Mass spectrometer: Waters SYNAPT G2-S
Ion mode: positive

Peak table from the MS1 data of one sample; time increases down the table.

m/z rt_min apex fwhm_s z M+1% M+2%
392.906 4.71 9.9e2 10 - - -
770.890 4.71 9.2e2 8 - - -
372.828 4.71 8.2e2 6 - - -
458.467 4.71 7.7e2 6 - - -
806.802 4.71 7.0e2 14 - - -
414.896 4.71 6.1e2 10 - - -
604.777 4.71 6.0e2 13 - - -
514.872 4.71 5.7e2 4 - - -
504.801 4.71 5.5e2 8 - - -
404.998 4.71 5.5e2 7 - - -
597.837 4.71 5.0e2 8 - - -
800.726 4.71 4.9e2 7 - - -
610.850 4.72 1.5e3 9 - - -
764.735 4.72 1.4e3 8 - - -
695.814 4.72 1.3e3 13 1 13 -
296.029 4.72 8.4e2 7 - - -
602.777 4.72 6.8e2 12 - - -
514.830 4.72 5.8e2 5 - - -
710.823 4.72 5.4e2 4 - - -
506.801 4.72 4.8e2 5 - - -
521.091 4.72 4.7e2 13 - - -
604.768 4.74 5.8e2 4 - - -
482.118 4.76 2.3e3 13 1 30 21
694.817 4.76 7.2e2 12 - - -
798.728 4.76 6.2e2 12 - - -
612.808 4.76 5.9e2 15 - - -
612.850 4.79 6.2e2 14 - - -
237.919 4.81 1.4e3 15 - - -
791.794 4.81 8.4e2 14 1 20 -
139.942 4.81 5.6e2 13 - - -
669.867 4.81 5.3e2 19 - - -
238.914 4.83 2.4e3 15 - - -
140.937 4.89 7.9e2 17 - - -
528.877 4.91 5.6e2 8 - - -
512.874 4.94 1.3e3 5 - - -
497.860 4.96 2.0e3 4 - - -
399.885 4.96 1.3e3 6 - - -
316.920 4.96 1.2e3 5 - - -
178.874 4.96 9.9e2 5 - - -
293.030 4.96 9.8e2 15 1 26 -
218.943 4.96 8.6e2 5 - - -
294.929 4.96 7.7e2 5 - - -
594.842 4.96 7.6e2 6 - - -
375.936 4.96 7.2e2 4 - - -
250.983 4.96 6.5e2 7 - - -
568.781 4.96 6.5e2 18 - - -
470.805 4.96 6.3e2 18 - - -
571.890 4.96 6.2e2 4 - - -
597.833 4.96 6.2e2 4 - - -
225.124 4.96 5.7e2 9 - - -
668.763 4.96 5.3e2 6 - - -
237.989 4.96 5.2e2 4 - - -
212.068 4.98 2.1e3 6 - - -
392.906 4.98 1.7e3 9 - - -
756.809 4.98 1.6e3 4 1 18 61
301.908 4.98 1.4e3 6 - - -
179.982 4.98 1.3e3 7 - - -
560.858 4.98 9.9e2 4 - - -
216.977 4.98 7.0e2 6 - - -
127.039 4.98 6.7e2 5 - - -
341.026 4.98 5.2e2 17 - - -
465.092 4.98 5.1e2 12 - - -
462.881 4.99 7.7e2 5 - - -
305.303 4.99 6.3e2 14 - - -
174.112 4.99 5.7e2 5 - - -
458.471 5.01 1.3e3 15 - - -
334.336 5.01 5.3e2 7 - - -
362.368 5.01 4.7e2 16 - - -
267.110 5.03 2.4e3 9 1 18 -
250.035 5.03 8.9e2 7 - - -
625.850 5.03 5.7e2 5 - - -
284.330 5.03 5.2e2 19 - - -
337.949 5.03 5.2e2 11 - - -
182.058 5.04 2.1e3 9 - - -
279.110 5.04 7.9e2 8 - - -
240.268 5.04 7.0e2 16 - - -
242.079 5.04 6.7e2 8 - - -
705.130 5.04 5.5e2 13 1 60 -
527.873 5.06 1.8e3 11 - - -
239.139 5.06 1.6e3 6 - - -
514.533 5.06 1.2e3 15 1 53 -
690.844 5.06 1.1e3 11 - - -
779.149 5.06 1.1e3 14 1 71 -
486.502 5.06 8.8e2 14 1 36 -
529.870 5.06 7.3e2 10 - - -
686.200 5.06 4.8e2 12 - - -
304.299 5.08 2.3e3 15 - - -
271.060 5.08 2.0e3 5 1 22 -
205.998 5.08 1.2e3 12 - - -
264.998 5.08 1.1e3 11 - - -
212.079 5.08 8.8e2 8 - - -
485.045 5.08 7.3e2 4 - - -
692.839 5.08 6.8e2 9 - - -
268.300 5.08 5.9e2 12 - - -
137.072 5.08 5.0e2 17 - - -
459.474 5.08 4.9e2 15 - - -
348.930 5.10 1.9e3 8 - - -
511.898 5.10 1.1e3 8 - - -
206.044 5.10 6.9e2 20 - - -
262.164 5.11 2.1e3 6 - - -
